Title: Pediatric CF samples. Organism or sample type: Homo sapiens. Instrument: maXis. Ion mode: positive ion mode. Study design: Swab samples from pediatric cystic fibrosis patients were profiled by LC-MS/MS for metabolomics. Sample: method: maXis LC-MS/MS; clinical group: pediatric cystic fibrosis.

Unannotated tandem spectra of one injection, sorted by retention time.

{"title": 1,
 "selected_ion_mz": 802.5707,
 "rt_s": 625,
 "Mz": [802.5698,227.1968,228.2012,800.5793,799.5908,798.6220,229.2028,365.1385,283.2604,215.1465,175.1299,719.4872,262.1065,367.3531,679.4666,486.3647,622.5425,799.5235],
 "I": [100.00,15.78,9.23,7.44,7.35,6.96,6.36,6.19,6.04,5.72,5.43,4.54,4.44,4.44,4.25,4.18,4.15,4.15]}

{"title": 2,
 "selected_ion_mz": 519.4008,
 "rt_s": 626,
 "Mz": [235.1262,519.3936,517.3804,233.1145,236.1295,97.0725,125.0940,517.2941,232.1142,261.1497,171.1375,149.1540,217.1178,237.1256,236.1575,191.1496,500.4311,234.1154],
 "I": [100.00,56.35,19.82,18.38,12.71,10.07,9.75,8.63,7.92,7.75,7.67,6.87,6.71,6.56,6.48,6.23,5.91,5.83]}

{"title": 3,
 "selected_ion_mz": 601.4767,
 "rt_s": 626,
 "Mz": [601.4793,317.1685,321.2375,599.4189,599.4626,315.1509,319.1852,306.2821,344.1881,322.2450,345.1979,395.3680,318.1787,303.2320,343.1777,415.3189,127.1482,359.2215],
 "I": [100.00,31.54,30.49,18.66,14.34,9.95,9.21,6.10,5.88,5.73,5.26,5.01,4.67,4.26,4.14,4.11,4.01,3.89]}

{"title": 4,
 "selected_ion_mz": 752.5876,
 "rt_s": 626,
 "Mz": [227.1974,228.1997,752.5987],
 "I": [100.00,17.19,14.00]}

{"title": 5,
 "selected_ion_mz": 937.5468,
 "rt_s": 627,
 "Mz": [937.5500,935.5331,307.2583,337.1028,395.0177,935.0465],
 "I": [100.00,68.99,5.99,3.48,3.23,2.92]}

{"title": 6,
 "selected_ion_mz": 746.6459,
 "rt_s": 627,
 "Mz": [309.2741,310.2800,744.5485,487.3090,743.5409,746.6525,227.1966,737.5150,311.2481],
 "I": [100.00,28.37,8.76,8.34,7.98,6.59,4.33,4.12,4.03]}

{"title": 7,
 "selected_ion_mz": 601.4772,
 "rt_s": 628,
 "Mz": [601.4733,321.2368,315.1529,599.4605,599.4354,317.1697,365.1305,319.1855,345.1930,309.2705,324.1981,109.0967,147.1150,584.4775,112.0784,193.1195,171.1042,267.1278],
 "I": [100.00,46.29,30.13,17.02,14.16,13.48,12.54,9.07,7.44,6.21,6.21,6.14,5.74,5.27,4.77,4.73,4.66,4.41]}

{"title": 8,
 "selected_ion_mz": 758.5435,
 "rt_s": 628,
 "Mz": [758.5446,227.1977,184.0706,228.1997,445.2336,229.2014,756.5290,754.5981,337.1007,755.5239,755.6093,754.6406,365.1349,501.2761,601.4457,261.1497,179.1220,217.0620],
 "I": [100.00,11.16,11.08,5.58,3.91,3.44,3.20,2.98,2.61,1.93,1.71,1.67,1.62,1.49,1.48,1.34,1.15,1.15]}

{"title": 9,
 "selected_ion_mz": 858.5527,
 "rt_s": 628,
 "Mz": [856.0751,856.5814,513.3962,175.1298,855.6506,557.4247,855.5669,558.4213,133.0817,856.6578,293.1297,514.3982,117.0858,265.1588,188.1011,87.0387,232.1247,299.7244],
 "I": [100.00,76.60,71.58,69.10,56.04,53.45,44.44,37.78,37.68,33.73,31.69,31.69,31.50,29.09,28.69,25.98,25.71,25.21]}

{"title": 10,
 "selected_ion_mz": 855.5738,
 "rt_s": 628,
 "Mz": [855.5714,557.4180,513.3992,233.1702,177.1096,853.6234,558.4239,175.1310,852.7103,254.1381,514.3893,853.7171,515.3778,559.4149,233.1017,157.1238,133.0812,327.2016],
 "I": [100.00,74.07,71.88,51.81,34.01,31.79,31.69,29.35,27.39,24.61,22.28,22.00,21.81,20.23,17.90,17.24,16.87,16.87]}

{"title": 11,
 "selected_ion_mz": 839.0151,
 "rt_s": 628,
 "Mz": [839.0212,836.5403,836.0347,837.0455,836.7006,309.2769,835.7050,513.3906,557.4235,188.0985,514.4022,232.1259,166.0873,221.1275,835.6085,310.2761,175.1283,233.1668],
 "I": [100.00,58.84,22.95,18.38,17.59,16.13,13.54,13.04,11.63,11.35,10.07,9.31,8.35,8.00,7.71,7.65,7.17,5.93]}

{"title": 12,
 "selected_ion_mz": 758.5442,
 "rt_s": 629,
 "Mz": [758.5440,184.0691,227.1988,228.1994,755.5394,445.2227,756.5662,754.5837,229.1977,337.1009,501.2749,503.2921,601.4319,367.3505,602.4420,756.4999,123.0363,447.2470],
 "I": [100.00,16.18,14.21,7.90,5.51,3.28,2.98,2.86,2.69,2.42,2.17,2.12,2.05,1.95,1.92,1.88,1.73,1.68]}

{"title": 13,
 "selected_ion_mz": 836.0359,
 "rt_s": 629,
 "Mz": [513.3890,836.0346,833.5623,557.4128,834.0650,177.1083,309.2717,133.0821,558.4248,514.3939,327.1943,610.8569,166.0895,298.1647,519.4029,233.1747,520.4082,199.1227],
 "I": [100.00,87.94,85.19,64.27,54.43,36.22,34.40,30.59,29.75,22.01,18.15,18.09,17.75,16.38,16.26,14.87,14.38,12.89]}

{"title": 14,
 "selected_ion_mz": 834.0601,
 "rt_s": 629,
 "Mz": [513.3893,309.2763,557.4166,834.0596,177.1108,831.5708,514.3932,609.8494,558.4205,133.0819,830.6287,825.5488,265.1701,652.6032,831.6852,610.3439,634.5659,653.5740],
 "I": [100.00,79.98,73.68,61.96,41.75,37.11,30.71,30.44,29.49,23.77,23.55,22.03,20.73,20.07,19.49,16.74,15.87,15.72]}

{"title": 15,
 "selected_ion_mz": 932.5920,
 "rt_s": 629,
 "Mz": [413.0327,395.0222,525.1578,469.0935,393.0038,655.2965,581.2141,711.3525,523.1406,467.0796,411.0138,396.0253,841.4899,526.1551,414.0347,599.2343,712.3580,470.0986],
 "I": [100.00,90.77,87.65,79.88,29.30,27.34,26.76,25.83,23.21,21.88,21.23,20.02,19.46,18.20,14.33,13.00,11.77,11.52]}

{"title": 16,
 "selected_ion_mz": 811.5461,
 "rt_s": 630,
 "Mz": [808.6843,283.2596,513.3912,557.4164,809.6895,514.3914,811.5460,133.0818,284.2618,803.5396,177.1112,293.1364,249.1123,652.5806,254.1391,184.0673,634.5740,805.5087],
 "I": [100.00,98.63,75.20,74.66,71.88,56.40,47.78,47.05,24.94,22.02,21.19,19.56,17.13,16.08,14.76,14.03,13.02,12.88]}

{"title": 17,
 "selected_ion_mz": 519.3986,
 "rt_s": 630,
 "Mz": [235.1265,233.1112,236.1303,517.3889,519.3969,217.1159],
 "I": [100.00,16.99,10.64,8.73,6.19,5.82]}

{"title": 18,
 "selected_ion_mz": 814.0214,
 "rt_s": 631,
 "Mz": [513.3890,814.0237,557.4167,811.5455,652.5856,812.0474,514.3969,133.0823,558.4207,810.6896,188.1012,811.6346,177.1089,249.1096,199.1219,634.5722,149.0933,254.1371],
 "I": [100.00,68.55,56.45,54.59,49.90,42.77,41.63,34.20,27.03,24.71,24.37,23.57,20.13,19.09,18.41,17.91,16.83,16.74]}

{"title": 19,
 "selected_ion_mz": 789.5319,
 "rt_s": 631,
 "Mz": [309.2742,513.3903,557.4172,789.5297,514.3932,787.5605,293.1382,310.2795,252.1619,188.0979,785.5483,221.1307,175.0930,558.4191,295.6844,177.1079,781.5018,133.0802],
 "I": [100.00,83.94,52.78,45.87,42.21,21.77,19.78,18.87,18.52,15.55,15.20,15.09,14.61,13.28,13.17,13.01,10.16,10.12]}

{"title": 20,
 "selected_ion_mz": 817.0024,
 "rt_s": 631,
 "Mz": [817.0021,652.5834,814.0205,813.6366,814.5212,814.6370,557.4173,653.5876,513.3914,815.0164,514.3958,813.5615,634.5744,635.5809,590.8314,293.1333,177.1076,133.0780],
 "I": [100.00,58.13,54.12,52.07,50.94,50.14,31.50,30.61,29.42,20.62,18.25,17.45,16.98,12.62,10.92,10.50,8.55,7.54]}

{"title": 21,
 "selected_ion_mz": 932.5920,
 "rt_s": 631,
 "Mz": [413.0331,395.0208,525.1586,469.0955,411.0192,393.0061,711.3571,581.2197,467.0751,414.0339,523.1467,655.2929,526.1592,841.4956,582.2222,929.6745,396.0286,599.2276],
 "I": [100.00,81.59,79.00,74.41,64.36,46.80,42.53,36.28,27.91,24.60,23.57,21.88,21.33,19.92,19.15,17.93,17.71,17.25]}

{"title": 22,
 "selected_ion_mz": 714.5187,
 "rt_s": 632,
 "Mz": [714.5178,264.2654,228.2002,227.1981,229.2047,518.4943,252.2672,711.5645,265.2770,403.2460,536.5024,282.2814,712.5480],
 "I": [100.00,9.38,5.93,5.67,3.04,2.74,2.45,2.22,2.18,2.16,2.01,1.36,1.36]}

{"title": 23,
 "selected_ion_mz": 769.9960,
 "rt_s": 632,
 "Mz": [513.3929,557.4172,769.9946,514.3907,249.1100,188.0994,767.5233,133.0806,768.0178,177.1088,293.1327,149.0911,221.1373,558.4276,243.1461,284.2645,175.0935,766.6636],
 "I": [100.00,54.76,40.86,35.17,32.15,27.48,26.61,23.27,21.45,17.43,16.87,16.10,16.05,14.60,13.55,12.93,11.26,9.49]}

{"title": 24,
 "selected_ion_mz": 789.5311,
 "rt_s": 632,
 "Mz": [309.2760,789.5372,513.3919,787.5726,557.4256,133.0830,177.1061,514.3965,293.1346,310.2796,475.3312,221.1350,232.1228,558.4260,117.0871,786.5878,337.1115,786.5386],
 "I": [100.00,43.70,35.82,30.71,29.10,23.55,22.71,20.29,17.60,16.99,10.82,9.95,9.72,9.63,9.33,8.95,8.88,8.75]}

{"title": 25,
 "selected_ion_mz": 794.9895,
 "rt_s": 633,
 "Mz": [794.9883,792.5120,791.6675,309.2760,310.2814,792.6719,513.3975,793.0146,557.4180,568.3083,792.0168,792.6052,177.1084,249.1108,210.1181,117.0881,514.3938,232.1219],
 "I": [100.00,49.93,45.06,44.72,32.30,29.79,25.81,25.75,21.01,13.26,13.15,12.28,12.06,11.84,11.40,11.08,10.31,9.82]}

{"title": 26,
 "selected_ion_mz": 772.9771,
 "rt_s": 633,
 "Mz": [772.9742,769.6128,770.6111,513.3909,770.5122,557.4204,293.1358,558.4203,514.3908,769.9952,771.0021,249.1071,149.0935,210.1109,761.4782,337.1004,365.1320,144.0721],
 "I": [100.00,55.14,47.22,35.72,27.57,26.50,26.11,15.05,15.00,14.59,13.57,12.39,10.66,10.57,9.85,8.76,8.12,7.76]}

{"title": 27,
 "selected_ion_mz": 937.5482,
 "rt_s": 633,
 "Mz": [937.5451,935.5298,395.0207,307.2615,323.2518,470.1011,526.1625,935.6672,469.0878,308.2634,396.0140,221.1381,414.0342,583.2480,133.0806,215.1440,365.1485,519.3964],
 "I": [100.00,12.06,7.86,7.60,3.40,2.96,2.86,2.53,2.26,2.17,2.09,1.89,1.86,1.64,1.58,1.40,1.32,1.27]}

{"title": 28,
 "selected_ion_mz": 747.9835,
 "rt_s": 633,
 "Mz": [309.2755,513.3897,557.4213,745.5116,747.9792,293.1369,514.3952,249.1102,177.1087,188.1005,746.0046,558.4205,133.0823,232.1263,310.2792,210.1118,283.1719,739.4709],
 "I": [100.00,66.21,36.69,25.90,25.32,25.15,19.58,18.64,17.41,14.51,12.71,10.74,9.81,9.72,9.04,8.95,8.17,7.50]}

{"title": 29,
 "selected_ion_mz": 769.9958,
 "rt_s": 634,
 "Mz": [513.3939,557.4180,769.9911,558.4233,133.0814,768.0184,293.1354,767.5365,514.3931,249.1116,766.6561,177.1096,188.1042,254.1458,232.1232,221.1353,767.6472,199.1216],
 "I": [100.00,78.26,67.52,63.60,61.30,49.84,46.64,39.20,37.02,31.57,29.79,28.61,22.76,21.77,20.45,19.60,19.27,18.61]}

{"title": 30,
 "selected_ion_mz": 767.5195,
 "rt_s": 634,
 "Mz": [283.2608,764.6606,513.3942,765.6630,557.4168,284.2651,767.5184,558.4201,177.1094,249.1125,514.3892,293.1360,133.0807,765.5784,283.1746,565.4263,188.0995,759.4969],
 "I": [100.00,60.99,48.14,45.80,31.13,30.81,22.07,15.86,14.95,14.37,12.59,11.82,10.67,10.24,9.62,8.41,8.18,8.01]}

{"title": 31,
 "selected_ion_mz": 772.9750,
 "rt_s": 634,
 "Mz": [772.9766,770.6132,769.6130,513.3889,770.4994,557.4172,365.1358,769.5506,771.0036,210.1140,770.0004,133.0835,249.1129,188.0980,276.1502,117.0845,514.3928,762.5038],
 "I": [100.00,83.35,76.47,26.41,26.19,23.49,18.71,15.12,14.47,14.06,13.92,12.91,12.73,12.26,11.95,10.52,10.52,9.01]}

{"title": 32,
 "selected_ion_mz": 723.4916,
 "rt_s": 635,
 "Mz": [283.2594,720.6334,513.3892,284.2634,721.6298,557.4160,293.1377,514.3978,249.1057,133.0805,723.5009,177.1075,149.0918,721.5479,188.0996,117.0869,715.4980,558.4260],
 "I": [100.00,37.77,27.66,27.10,23.90,23.06,19.18,19.18,17.07,10.31,10.10,9.74,7.50,6.23,5.65,5.32,5.25,4.84]}

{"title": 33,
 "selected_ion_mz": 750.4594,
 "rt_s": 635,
 "Mz": [750.4594,309.2763,747.6526,746.6443,748.4843,513.3897,293.1383,227.1954,310.2830,748.5506,177.1057,557.4156,747.5756,113.0552,514.3959,558.4193,747.9961,615.4969],
 "I": [100.00,67.92,25.20,25.12,22.39,20.69,17.70,16.13,14.58,13.31,10.56,10.35,9.50,8.80,8.66,8.41,8.23,8.20]}

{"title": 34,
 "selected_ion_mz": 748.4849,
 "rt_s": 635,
 "Mz": [309.2740,746.6453,513.3935,748.4872,177.1084,293.1363,310.2778,557.4214,745.5159,746.5125,133.0817,514.3929,221.1325,232.1261,249.1093,210.1175,615.4981,745.9971],
 "I": [100.00,61.62,47.19,24.66,23.80,20.76,20.76,17.18,17.15,16.72,14.39,14.04,10.82,8.24,7.98,6.85,6.85,6.33]}

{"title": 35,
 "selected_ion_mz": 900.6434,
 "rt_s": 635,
 "Mz": [900.6425,175.1281,157.1181,233.1725,244.1640,273.1838,117.0846,898.1663,291.2132,897.6584,186.1186,302.2068,215.1421,898.6669,349.2603,563.3872,795.5385,270.7048],
 "I": [100.00,52.83,47.71,45.43,41.70,34.08,33.37,32.40,30.76,29.83,27.00,26.68,23.58,19.52,18.07,16.75,16.71,15.82]}

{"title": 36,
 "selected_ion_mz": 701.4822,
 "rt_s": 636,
 "Mz": [309.2774,133.0816,513.3910,699.5443,699.4882,249.1101,293.1369,514.3939,698.5644,698.4866,149.0916,697.5515,557.4165,559.4344,221.1377,698.9845,310.2796,282.1360],
 "I": [100.00,44.36,41.41,31.10,30.49,29.98,24.60,20.57,13.85,12.76,12.57,12.28,12.04,11.01,9.56,8.67,8.52,7.96]}

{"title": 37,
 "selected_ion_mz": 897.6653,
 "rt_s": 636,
 "Mz": [897.6653,175.1301,233.1709,157.1173,117.0857,291.2165,215.1413,505.3339,115.0708,244.1628,447.2947,425.3078,894.7256,307.2607,273.1912,563.3771,186.1179,215.1597],
 "I": [100.00,87.11,77.29,61.52,48.19,47.85,43.60,41.02,37.65,33.76,32.50,32.35,31.67,31.18,30.49,28.39,27.95,27.42]}

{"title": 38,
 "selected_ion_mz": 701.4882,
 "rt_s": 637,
 "Mz": [701.4958,309.2766,513.3961,699.5229,698.5541,249.1122,557.4137,310.2807,698.4925,133.0837,293.1335,221.1360,514.3978,199.1246,697.5637,149.0900,177.1048,210.1166],
 "I": [100.00,71.48,37.50,31.69,21.91,15.91,15.54,14.03,13.66,13.60,13.60,10.55,10.40,9.78,9.29,7.45,7.23,6.65]}

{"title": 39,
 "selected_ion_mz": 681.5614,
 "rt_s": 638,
 "Mz": [681.5629,365.1330,337.1031,366.1360,149.0920,401.2280,249.1089,615.4927,284.2634,679.5378,293.1329,221.1316,133.0840,399.2157,338.1079,283.2613,361.2340,513.3929],
 "I": [100.00,74.37,37.62,27.95,19.71,18.96,18.15,15.67,9.80,8.93,7.89,6.86,6.71,6.45,6.37,6.17,6.02,5.47]}

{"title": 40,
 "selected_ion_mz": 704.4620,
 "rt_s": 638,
 "Mz": [309.2764,701.4968,365.1347,702.4963,310.2829,227.1964,513.3964,514.3897,702.6311,249.1114,366.1386,307.2568,293.1336,177.1086,210.1127,391.3370,557.4185,149.0914],
 "I": [100.00,90.87,78.86,51.61,30.37,30.10,26.37,20.70,20.39,18.62,12.99,12.35,10.30,9.34,9.27,8.81,8.74,8.11]}

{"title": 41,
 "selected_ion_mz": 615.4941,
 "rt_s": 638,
 "Mz": [615.4893,317.1746,318.1731,331.1480,613.4473,333.1707,149.0924,333.2002,339.2826,613.4937,170.1552,293.1692,335.2151,93.0670,283.2637,331.1782,205.1948,151.0659],
 "I": [100.00,34.35,23.63,20.78,19.27,16.72,16.50,14.93,12.83,11.70,10.13,10.13,9.98,9.83,9.38,9.23,9.16,8.55]}

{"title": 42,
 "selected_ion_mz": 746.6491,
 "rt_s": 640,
 "Mz": [309.2758,310.2809,743.5421,744.5433,744.8400,177.1097],
 "I": [100.00,16.15,7.42,7.10,4.10,4.04]}

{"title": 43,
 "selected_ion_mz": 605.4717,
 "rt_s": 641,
 "Mz": [605.4677,318.1736,603.4512,317.1702,602.4429,447.2907,319.2171,505.3367,563.3766,319.1805,603.5414,409.2664,233.1710,115.0729,324.2045,321.2390,291.2061,365.1326],
 "I": [100.00,94.19,83.64,78.27,46.63,43.36,35.33,25.39,23.84,23.54,18.35,17.05,16.13,15.20,13.83,12.92,11.55,11.49]}

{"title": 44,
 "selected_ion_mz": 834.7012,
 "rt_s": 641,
 "Mz": [309.2763,834.6973,310.2796,831.5980,117.0877,311.2844,337.1019,335.2924],
 "I": [100.00,13.72,9.72,7.29,6.01,5.99,5.73,4.26]}

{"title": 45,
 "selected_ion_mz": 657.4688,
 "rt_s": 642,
 "Mz": [401.2276,657.4780,655.4868,402.2320,411.3553,309.2747,403.2392,154.0922,293.1400,654.4758,654.5307],
 "I": [100.00,54.10,25.66,19.24,17.72,10.56,9.43,4.85,4.81,4.62,4.14]}

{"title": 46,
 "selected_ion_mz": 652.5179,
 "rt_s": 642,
 "Mz": [337.1038,338.1062,337.2703,338.2733,599.4921,263.2326,297.1670,600.5021,163.1081,223.1282,153.0904,207.1353,279.1520,411.3518,401.2254,649.4976,209.1140,361.2385],
 "I": [100.00,31.71,21.39,17.63,12.25,8.23,7.68,7.62,6.73,6.71,6.49,6.47,6.36,6.30,6.27,6.19,5.51,5.41]}

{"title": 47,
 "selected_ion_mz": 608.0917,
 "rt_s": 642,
 "Mz": [313.2722,605.4717,175.1282,337.2710,389.2500,233.1696,606.4811,447.2921,117.0876,505.3403,151.1071,563.3685,331.2061,186.1204,115.0694,255.1969,409.2521,291.2086],
 "I": [100.00,96.97,73.49,57.03,56.35,55.91,42.82,34.42,32.84,26.44,22.00,21.24,18.73,18.47,18.05,18.05,17.13,17.04]}

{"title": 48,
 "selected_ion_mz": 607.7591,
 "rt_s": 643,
 "Mz": [605.4741,313.2709,563.3732,505.3346,337.2666,447.2926,309.1636,186.1210,409.2763,338.2823,380.2431,389.2595,575.5008,211.0927,446.2769,291.2076,506.3404,157.1165],
 "I": [100.00,73.34,50.29,45.70,43.24,40.48,30.42,29.81,29.30,28.37,27.66,26.64,26.03,25.93,25.61,24.69,24.69,24.28]}

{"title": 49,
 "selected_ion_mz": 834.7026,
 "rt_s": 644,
 "Mz": [309.2759,310.2781,834.7074,513.3837,831.6171,832.5549,175.1293,177.1075,521.3833,679.4666],
 "I": [100.00,25.98,22.30,6.77,6.65,6.16,5.67,5.62,4.08,4.03]}

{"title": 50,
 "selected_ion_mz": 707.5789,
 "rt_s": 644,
 "Mz": [707.5791,365.1362,641.5130,642.5139,366.1370,309.2768,310.2792,367.1435,307.2593,705.5132,705.5685,704.5386,311.2842,99.0374,704.5031,355.2604,227.1970,255.1561],
 "I": [100.00,78.91,58.54,21.72,18.74,11.85,8.68,8.04,7.35,7.14,7.14,5.54,5.18,4.93,4.77,3.64,3.25,3.17]}

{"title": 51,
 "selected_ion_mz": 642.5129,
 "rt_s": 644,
 "Mz": [642.5137,293.2115,359.2147,337.1083,337.2707,347.2495,165.0909,361.2021,385.2276,607.4779,133.0960,319.2228,169.1195,123.1208,331.1861,339.2979,639.5206,303.1826],
 "I": [100.00,30.11,27.81,24.62,23.92,23.82,22.32,21.84,20.93,17.35,17.24,17.04,16.65,14.26,14.16,13.66,13.26,13.06]}

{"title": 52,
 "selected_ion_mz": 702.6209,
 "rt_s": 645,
 "Mz": [309.2762,310.2801,699.5177,417.2230,365.1336,311.2810,700.5531,700.5108,418.2215],
 "I": [100.00,25.42,9.76,9.45,7.34,5.42,5.30,4.68,4.23]}

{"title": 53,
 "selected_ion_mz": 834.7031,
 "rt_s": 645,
 "Mz": [309.2772,310.2801,834.7035,831.6035,832.5651,764.5665,831.6590,365.1321,832.6157,505.3421,307.2551,691.4806,621.4255],
 "I": [100.00,21.34,20.12,7.86,7.01,6.18,5.94,5.24,5.16,5.05,4.52,4.23,4.06]}

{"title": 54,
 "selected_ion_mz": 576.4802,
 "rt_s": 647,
 "Mz": [227.1969,228.1999,291.1919,573.4072],
 "I": [100.00,10.23,5.41,4.29]}

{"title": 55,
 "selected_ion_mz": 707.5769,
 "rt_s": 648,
 "Mz": [707.5774,365.1327,641.5070,366.1368,705.5222,310.2777,642.5081,309.2760,367.3550,227.1997,643.4987,704.4561,295.2603,307.2692,167.1034],
 "I": [100.00,64.45,24.51,14.87,9.92,8.61,8.22,6.15,5.09,4.24,3.17,3.08,3.01,2.86,2.77]}

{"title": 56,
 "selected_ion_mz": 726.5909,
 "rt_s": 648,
 "Mz": [726.5911,657.5035,723.5690,658.5075,724.5737,659.5080,471.3073,175.1293,117.0855,284.2630,135.1175,243.1328,469.2503,283.2549,723.5028,193.1188,443.2464,415.3065],
 "I": [100.00,72.83,37.55,22.51,19.13,13.50,6.96,6.39,6.32,5.06,4.59,4.47,4.22,4.15,4.00,3.58,3.41,3.13]}

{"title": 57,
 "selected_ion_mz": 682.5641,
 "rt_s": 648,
 "Mz": [365.1336,682.5662,366.1373,337.1025,401.2296,679.5496,338.1075,680.5532,367.1399,399.2126,429.2574,615.4965,219.1328,261.1421,397.1978,143.0868,359.2208,167.1015],
 "I": [100.00,83.83,31.34,27.73,20.89,17.51,16.42,14.14,10.92,8.68,6.91,6.72,5.58,5.25,5.02,4.78,4.26,4.06]}

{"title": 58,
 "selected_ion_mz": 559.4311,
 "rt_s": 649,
 "Mz": [275.1597,261.1430,276.1628,559.4315,557.4147,262.1472],
 "I": [100.00,13.32,12.81,10.89,9.16,4.65]}

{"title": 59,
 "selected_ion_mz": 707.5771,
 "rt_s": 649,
 "Mz": [707.5764,365.1338,641.5089,366.1353,642.5128,310.2807,309.2767,705.5302,311.2776,704.4988,153.0891,284.2686,307.2605,367.1417,124.0800,429.3069],
 "I": [100.00,69.14,22.72,21.89,8.26,8.07,7.37,6.85,6.78,6.30,3.63,3.31,3.18,2.90,2.84,2.78]}

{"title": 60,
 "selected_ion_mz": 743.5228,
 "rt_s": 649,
 "Mz": [309.2772,562.5172,233.1712,741.5720,447.2932,505.3275,310.2789,724.5702,563.3701,544.5038,737.4989,157.1169,389.2550,740.5547,175.1300,262.2419,725.5751,679.4671],
 "I": [100.00,25.95,20.56,20.45,15.50,14.45,13.48,12.39,11.47,10.57,10.38,10.04,9.72,9.38,9.25,8.95,8.59,8.56]}

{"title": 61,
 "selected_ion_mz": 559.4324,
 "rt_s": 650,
 "Mz": [275.1583,559.4333,276.1621,261.1426,557.4133],
 "I": [100.00,14.45,14.34,8.89,5.90]}

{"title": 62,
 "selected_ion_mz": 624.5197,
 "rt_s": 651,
 "Mz": [622.4482,621.4561,317.1720,622.4916,195.0986,167.1006,183.0997,151.1090,345.2024,317.2074,247.2381,295.1875,624.5121,341.1720,149.0955,337.2732,214.1150,211.0891],
 "I": [100.00,93.61,86.46,49.68,45.89,37.51,31.86,30.88,25.96,23.86,23.50,23.37,22.14,20.54,20.18,19.31,19.07,18.58]}

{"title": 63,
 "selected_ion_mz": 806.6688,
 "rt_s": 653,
 "Mz": [307.2593,323.2550,283.2608,308.2663,803.2186,806.6596,309.2794,803.5890,803.8794,804.5630,177.1111,802.6201,157.1235,509.4000,324.2611,804.6157,124.0857,351.1728],
 "I": [100.00,52.25,36.23,29.79,15.22,14.92,12.28,11.10,11.04,10.37,9.08,8.62,8.20,8.00,7.95,6.66,6.40,6.35]}

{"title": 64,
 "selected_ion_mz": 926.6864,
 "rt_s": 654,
 "Mz": [233.1717,175.1301,926.6931,117.0867,157.1176,679.4619,291.2178,923.0060,349.2519,563.3804,87.0406,621.4122,159.1328,447.2895,262.1943,407.3016,465.3471,186.1184],
 "I": [100.00,72.75,58.64,55.37,44.43,31.98,30.69,27.37,21.03,20.85,20.56,19.14,18.90,17.36,17.18,16.94,16.76,16.30]}

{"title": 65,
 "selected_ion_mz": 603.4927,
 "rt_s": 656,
 "Mz": [317.1706,603.4939,319.1862,601.4431,321.2368,318.1740,320.1890,323.2562,227.1987,412.3637,265.1703],
 "I": [100.00,77.15,61.18,40.75,13.84,13.73,13.73,12.35,7.94,6.79,6.28]}

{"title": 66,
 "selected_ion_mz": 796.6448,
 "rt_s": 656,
 "Mz": [227.1982,796.6354,228.1989,175.1262,365.1355,177.1082,233.1681,133.0811,224.1724,311.2845,227.2384,327.1959],
 "I": [100.00,46.88,14.00,10.21,9.41,6.50,6.29,6.11,5.03,4.44,4.18,4.15]}

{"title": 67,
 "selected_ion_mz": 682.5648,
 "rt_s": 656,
 "Mz": [682.5620,365.1330,679.5474,680.5460,401.2279,337.1002,366.1349,680.4966,283.2626,338.1052,284.2618,267.1208,403.2364,367.1393,615.5000,400.2174,679.6360,429.2528],
 "I": [100.00,61.41,49.00,27.40,25.77,22.39,20.01,8.44,7.79,7.48,5.37,4.87,4.87,4.65,4.52,3.73,3.67,3.33]}

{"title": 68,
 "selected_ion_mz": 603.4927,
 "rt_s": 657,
 "Mz": [603.4935,319.1853,317.1703,323.2519,601.4402,320.1904,321.2388,318.1732,227.1954,265.1737,324.2574],
 "I": [100.00,79.49,41.46,29.71,20.25,10.99,9.75,6.74,6.21,4.33,4.03]}

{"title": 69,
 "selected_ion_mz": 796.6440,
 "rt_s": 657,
 "Mz": [227.1974,796.6406,228.2013,447.2845,793.5336,563.3791,792.6816,117.0874,233.1702],
 "I": [100.00,38.65,16.36,7.81,6.37,5.26,4.60,4.32,4.06]}

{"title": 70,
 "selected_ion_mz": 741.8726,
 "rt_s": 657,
 "Mz": [233.1707,562.5138,739.5721,309.2774,725.5783,544.5020,175.1299,117.0862,739.5025,724.5652,262.2510,157.1184,251.1848,563.3784,737.5016,621.4352,186.1192,679.4595],
 "I": [100.00,98.19,76.25,74.73,74.08,65.63,60.22,57.62,54.69,54.37,51.62,50.11,47.18,46.75,37.87,37.76,37.22,34.49]}

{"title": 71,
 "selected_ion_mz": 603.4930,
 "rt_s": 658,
 "Mz": [603.4922,319.1865,323.2524,317.1690,321.2384,320.1909,601.4421,227.1982,324.2585,322.2449,265.1725,306.2754,307.1813],
 "I": [100.00,83.01,24.41,22.66,21.35,14.75,10.84,5.47,5.20,4.01,3.97,3.85,3.85]}

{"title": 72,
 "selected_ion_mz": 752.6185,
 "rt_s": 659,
 "Mz": [227.1970,752.6091,228.1978,283.2617,749.5543,133.0839,750.5149,749.6323,750.6181],
 "I": [100.00,86.92,13.74,6.19,5.56,5.33,4.60,4.34,4.31]}

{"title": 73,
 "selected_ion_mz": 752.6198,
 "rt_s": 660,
 "Mz": [227.1981,752.6135,228.2036,750.5791,615.4903,749.5494,471.3195,123.1125,309.2764],
 "I": [100.00,81.47,17.29,5.75,5.67,5.67,4.78,4.38,4.27]}

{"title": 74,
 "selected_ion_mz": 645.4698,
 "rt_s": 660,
 "Mz": [645.4705,643.4742,642.4799,386.2365,333.1638,361.2316,385.2357,387.2288,179.1432,360.2119,111.0731,574.4701,331.1484,281.1288,233.0817,121.1020,337.0974,415.3257],
 "I": [100.00,27.95,19.97,14.67,13.04,12.95,9.25,8.41,7.74,7.44,6.43,6.39,6.18,5.97,5.76,5.47,5.17,5.00]}
